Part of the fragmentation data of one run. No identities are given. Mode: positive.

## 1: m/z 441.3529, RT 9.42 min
95.092 27
97.070 12
107.086 10
118.090 13
123.120 12
125.028 20
129.133 13
146.923 10
153.079 10
167.032 11
177.170 12
185.040 9
221.189 14
237.217 11
250.112 9
290.290 10
295.147 10
314.112 12
320.193 10
325.207 11
329.198 9
337.198 10
358.201 10
359.363 13
394.253 10
423.285 12
439.517 10
441.352 100

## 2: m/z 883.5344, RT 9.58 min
153.055 11
184.077 20
199.020 11
208.008 13
242.061 11
248.179 14
365.230 11
372.150 12
385.267 11
415.172 13
471.232 15
472.242 14
477.287 11
537.392 22
538.400 20
539.388 11
546.380 12
549.330 11
551.354 16
563.299 11
564.238 12
597.177 12
639.286 15
676.357 13
695.477 12
741.466 11
745.417 12
883.529 100

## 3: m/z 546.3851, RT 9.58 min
120.046 13
121.085 13
165.052 15
165.097 13
167.072 23
177.102 16
183.068 18
185.082 39
209.131 15
216.151 13
219.151 13
223.102 12
227.092 19
234.160 17
255.087 16
255.199 15
278.193 12
319.120 12
325.078 14
432.234 17
434.253 37
437.217 20
490.310 14
500.100 12
516.268 15
543.425 18
544.363 12
546.379 100

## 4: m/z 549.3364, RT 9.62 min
107.968 16
124.093 22
135.115 18
137.061 22
141.112 18
145.066 17
183.067 41
183.099 16
192.111 19
205.045 18
251.231 17
260.236 17
277.095 17
311.169 18
335.258 16
345.076 16
377.190 30
382.227 16
383.157 18
393.411 18
434.266 20
437.212 19
439.233 36
489.320 31
491.321 18
546.371 52
547.373 100
549.337 78

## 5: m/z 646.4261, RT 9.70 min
115.925 5
135.067 5
174.128 5
193.014 6
205.089 5
210.103 5
216.102 7
223.099 19
232.141 5
234.147 11
241.107 8
242.123 6
262.145 11
280.155 9
281.153 8
297.240 7
336.181 6
388.170 6
474.286 8
477.241 6
534.302 9
535.307 8
575.502 7
586.412 7
586.471 5
587.428 9
644.407 6
646.427 100

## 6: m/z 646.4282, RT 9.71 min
124.094 3
191.091 4
197.081 3
207.137 7
216.101 6
223.095 6
234.153 15
235.137 5
241.112 4
245.111 3
262.145 10
280.155 20
281.161 5
361.221 4
362.161 4
363.162 4
391.206 4
422.185 3
474.277 11
527.493 4
534.301 16
535.307 5
568.421 4
586.403 24
586.469 6
587.409 6
644.408 5
646.428 100

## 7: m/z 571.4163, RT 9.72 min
110.108 10
130.162 8
135.091 11
137.062 8
137.096 8
149.063 12
149.133 8
151.150 8
177.126 8
187.073 8
203.064 8
221.049 11
223.127 8
238.147 7
277.153 9
287.153 9
305.210 7
309.209 10
329.130 8
340.204 10
355.168 8
373.166 8
406.147 9
433.190 10
453.679 9
477.351 8
525.513 7
571.417 100

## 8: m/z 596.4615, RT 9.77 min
80.954 19
82.949 16
124.045 17
128.152 17
145.105 15
183.099 16
189.116 19
192.179 16
220.112 15
235.110 16
235.135 16
256.124 17
275.168 16
311.307 17
313.137 19
313.162 16
340.361 15
427.164 16
428.237 15
450.708 17
455.171 17
464.524 17
475.279 15
505.999 15
537.395 100
537.489 19
538.401 40
539.395 24

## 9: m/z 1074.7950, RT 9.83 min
153.136 2
168.065 3
254.155 3
279.770 2
331.377 2
423.204 2
443.654 2
478.417 2
494.148 3
537.395 4
539.401 2
553.397 4
554.385 3
556.386 2
557.980 2
558.376 11
558.487 2
558.868 2
559.380 7
560.391 100
561.397 33
562.397 11
563.027 2
563.352 5
642.431 2
646.433 3
648.428 3
659.461 5

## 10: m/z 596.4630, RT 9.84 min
107.053 12
113.031 10
143.029 17
198.087 10
211.122 10
220.994 11
223.100 12
226.144 11
233.169 10
236.135 15
243.166 12
254.139 35
263.129 11
293.241 14
316.339 13
343.146 11
448.440 14
479.356 11
489.436 10
536.433 15
537.393 100
537.498 14
538.394 36
538.576 11
538.610 10
539.401 15
540.391 15
593.369 11

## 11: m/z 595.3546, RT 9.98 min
111.122 13
124.091 21
166.104 13
175.110 14
184.070 13
190.126 13
202.133 14
203.118 12
204.059 17
217.120 13
238.069 16
255.135 16
255.290 14
258.151 12
276.155 22
282.310 13
283.151 16
286.146 23
310.304 17
317.208 13
328.379 13
370.211 15
386.695 13
410.218 14
413.264 13
490.366 19
537.395 100
538.395 47

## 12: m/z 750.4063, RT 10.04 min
107.055 6
117.065 6
171.003 6
181.060 6
193.059 6
211.215 6
236.105 6
237.117 10
237.160 6
238.146 6
311.111 7
341.212 6
362.209 6
414.269 6
464.219 6
469.321 6
537.403 13
538.412 8
582.405 6
663.521 7
693.708 6
708.445 6
709.380 100
710.380 49
711.382 53
712.381 27
746.852 6
747.506 12

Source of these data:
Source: Mus musculus
Instrument: maXis
Preparation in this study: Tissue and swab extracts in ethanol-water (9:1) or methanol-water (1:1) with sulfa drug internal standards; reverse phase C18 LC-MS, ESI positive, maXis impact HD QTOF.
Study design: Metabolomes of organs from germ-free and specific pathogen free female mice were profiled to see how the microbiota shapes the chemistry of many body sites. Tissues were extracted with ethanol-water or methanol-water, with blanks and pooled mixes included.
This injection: extract: ethanol-water (9:1); method: extraction ethanol-water (9:1); C18 positive ESI; genotype: germ free; sex: female; health: healthy
Dataset: 3D Germ Free and Specific Pathogen Free Mice
MassIVE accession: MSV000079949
